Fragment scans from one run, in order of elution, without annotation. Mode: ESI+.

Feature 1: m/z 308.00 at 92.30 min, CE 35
290.92 | 394
290.17 | 135
279.81 | 1000
261.86 | 560

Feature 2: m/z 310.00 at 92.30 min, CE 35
293.02 | 569
288.74 | 1000
175.20 | 510

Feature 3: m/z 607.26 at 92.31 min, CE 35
606.85 | 1000

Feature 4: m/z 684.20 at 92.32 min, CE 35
666.71 | 66
665.77 | 80
444.54 | 47
429.64 | 472
428.60 | 1000
355.75 | 58
354.64 | 172
340.61 | 73

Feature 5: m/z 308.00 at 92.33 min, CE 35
265.77 | 1000

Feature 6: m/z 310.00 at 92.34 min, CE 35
292.70 | 173
282.85 | 923
281.76 | 1000
247.73 | 352

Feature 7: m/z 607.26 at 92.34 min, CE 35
606.94 | 1000

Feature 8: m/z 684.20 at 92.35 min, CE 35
684.55 | 760
666.28 | 64
444.49 | 44
429.72 | 519
428.58 | 1000
355.63 | 78
354.69 | 194
341.65 | 60
340.71 | 72

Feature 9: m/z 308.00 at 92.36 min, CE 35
290.80 | 887
289.72 | 1000
287.71 | 256

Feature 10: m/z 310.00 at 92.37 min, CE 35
299.91 | 171
292.28 | 434
282.84 | 1000
281.78 | 521
267.75 | 197

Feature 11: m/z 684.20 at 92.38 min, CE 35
684.58 | 788
666.30 | 82
429.66 | 477
428.55 | 1000
355.69 | 86
354.63 | 153
340.58 | 77

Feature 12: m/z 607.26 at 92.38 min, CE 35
606.93 | 1000

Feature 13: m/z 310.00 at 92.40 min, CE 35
292.88 | 1000

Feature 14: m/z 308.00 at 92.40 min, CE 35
280.79 | 248
279.80 | 1000

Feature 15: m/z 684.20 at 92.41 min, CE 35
666.10 | 55
444.64 | 74
429.66 | 402
428.59 | 1000
355.71 | 38
354.65 | 160
341.71 | 41
340.63 | 86

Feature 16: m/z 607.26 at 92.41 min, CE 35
606.83 | 1000

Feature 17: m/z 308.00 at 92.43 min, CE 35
291.01 | 257
289.77 | 387
288.69 | 549
266.83 | 306
222.95 | 1000

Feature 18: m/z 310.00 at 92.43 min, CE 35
293.00 | 660
291.97 | 783
268.79 | 1000

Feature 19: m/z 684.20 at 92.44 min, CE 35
684.50 | 529
666.31 | 107
444.71 | 55
429.61 | 365
428.56 | 1000
354.65 | 174
340.71 | 56

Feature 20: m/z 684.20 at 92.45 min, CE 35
684.51 | 1000
667.50 | 16
444.43 | 5
430.68 | 67
429.57 | 82
428.63 | 71
356.68 | 8
355.66 | 12
354.63 | 18
342.71 | 5

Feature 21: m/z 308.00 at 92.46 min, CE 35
290.26 | 413
279.78 | 246
266.77 | 1000
243.86 | 144

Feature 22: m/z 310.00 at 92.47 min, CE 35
295.36 | 209
282.69 | 122
281.78 | 1000
265.94 | 340

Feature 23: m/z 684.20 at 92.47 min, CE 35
684.54 | 672
666.41 | 108
444.60 | 88
429.57 | 352
428.62 | 1000
355.69 | 56
354.66 | 224
341.78 | 44
340.65 | 89

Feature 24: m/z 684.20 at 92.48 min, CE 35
684.55 | 1000
668.26 | 7
667.27 | 14
430.62 | 66
429.61 | 108
428.64 | 75
355.67 | 13
354.64 | 17
341.66 | 5
340.70 | 9

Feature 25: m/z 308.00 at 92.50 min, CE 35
290.91 | 829
280.91 | 139
279.87 | 449
266.80 | 1000

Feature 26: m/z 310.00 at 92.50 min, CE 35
282.86 | 114
267.22 | 1000
244.03 | 325

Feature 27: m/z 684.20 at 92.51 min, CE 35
667.28 | 34
666.11 | 66
444.61 | 59
429.71 | 347
428.58 | 1000
355.74 | 55
354.64 | 188
340.68 | 63

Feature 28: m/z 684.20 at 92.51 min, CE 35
684.57 | 1000
667.57 | 9
666.83 | 6
651.33 | 5
430.71 | 60
429.65 | 106
428.55 | 84
356.73 | 10
355.76 | 14
354.75 | 20
341.73 | 7
340.63 | 10

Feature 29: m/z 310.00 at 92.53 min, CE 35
281.79 | 629
268.76 | 1000

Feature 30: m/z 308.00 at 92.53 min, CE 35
279.71 | 775
265.74 | 1000
193.79 | 899

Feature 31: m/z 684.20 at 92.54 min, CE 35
684.53 | 630
666.18 | 73
444.62 | 71
429.61 | 395
428.64 | 1000
355.74 | 38
354.56 | 143
341.73 | 33
340.59 | 66

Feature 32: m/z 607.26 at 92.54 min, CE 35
606.88 | 1000

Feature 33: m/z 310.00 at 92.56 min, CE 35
300.70 | 659
292.13 | 1000
281.75 | 270
221.75 | 99

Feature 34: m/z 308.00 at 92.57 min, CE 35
290.72 | 762
281.01 | 1000
253.78 | 429

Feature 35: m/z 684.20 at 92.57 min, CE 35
667.31 | 51
666.34 | 88
429.58 | 489
428.53 | 1000
354.64 | 196
340.67 | 82

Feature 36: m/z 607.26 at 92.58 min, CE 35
606.86 | 1000

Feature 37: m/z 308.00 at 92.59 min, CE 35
289.78 | 895
279.74 | 1000

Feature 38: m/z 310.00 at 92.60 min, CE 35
286.31 | 309
268.72 | 1000
265.76 | 85

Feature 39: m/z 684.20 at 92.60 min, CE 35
665.90 | 94
444.59 | 64
429.68 | 333
428.59 | 1000
355.69 | 77
354.60 | 202
340.55 | 88

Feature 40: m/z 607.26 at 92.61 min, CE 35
606.91 | 1000

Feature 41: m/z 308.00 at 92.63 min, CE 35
290.81 | 971
287.11 | 440
266.75 | 1000
265.32 | 216

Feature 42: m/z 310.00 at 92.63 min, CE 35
307.72 | 73
297.34 | 157
292.88 | 270
288.99 | 265
282.89 | 205
267.91 | 1000

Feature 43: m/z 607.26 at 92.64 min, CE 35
606.87 | 1000

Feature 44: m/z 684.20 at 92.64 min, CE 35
684.58 | 833
666.22 | 137
429.67 | 387
428.54 | 1000
355.74 | 52
354.65 | 174
340.60 | 103

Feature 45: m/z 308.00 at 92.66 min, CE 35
305.84 | 1000
279.78 | 657

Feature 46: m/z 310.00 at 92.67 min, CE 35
289.74 | 393
273.93 | 508
268.74 | 152
140.86 | 1000

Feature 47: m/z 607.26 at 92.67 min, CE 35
606.93 | 1000

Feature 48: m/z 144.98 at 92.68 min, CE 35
144.46 | 1000

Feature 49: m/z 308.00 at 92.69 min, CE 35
305.86 | 226
289.77 | 1000
287.08 | 697
279.69 | 316
266.74 | 515

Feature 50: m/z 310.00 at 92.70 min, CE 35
289.73 | 256
282.86 | 148
281.74 | 126
267.95 | 1000
251.87 | 51

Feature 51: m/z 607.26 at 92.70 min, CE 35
606.90 | 1000

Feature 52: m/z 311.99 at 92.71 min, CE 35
284.98 | 303
270.71 | 1000

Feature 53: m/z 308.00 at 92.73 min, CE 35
272.88 | 1000
265.75 | 499

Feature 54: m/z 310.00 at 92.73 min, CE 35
291.70 | 100
282.80 | 487
268.75 | 1000
221.74 | 55

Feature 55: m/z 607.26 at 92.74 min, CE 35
606.95 | 1000

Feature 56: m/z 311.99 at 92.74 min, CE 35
293.87 | 206
291.14 | 1000
269.27 | 504

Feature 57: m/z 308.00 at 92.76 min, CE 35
279.69 | 734
223.21 | 1000

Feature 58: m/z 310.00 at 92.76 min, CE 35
292.79 | 268
286.36 | 1000
281.73 | 224

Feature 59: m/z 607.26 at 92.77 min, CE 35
606.94 | 1000

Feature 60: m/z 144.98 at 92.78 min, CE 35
145.45 | 41
144.45 | 1000

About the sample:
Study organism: Solanum lycopersicum
MS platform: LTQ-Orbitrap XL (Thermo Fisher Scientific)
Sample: dev stage: stage 4 fruit; cultivar: Micro-Tom; organism: Solanum lycopersicum; tissue: fruit; ecotype: Micro-Tom
Project: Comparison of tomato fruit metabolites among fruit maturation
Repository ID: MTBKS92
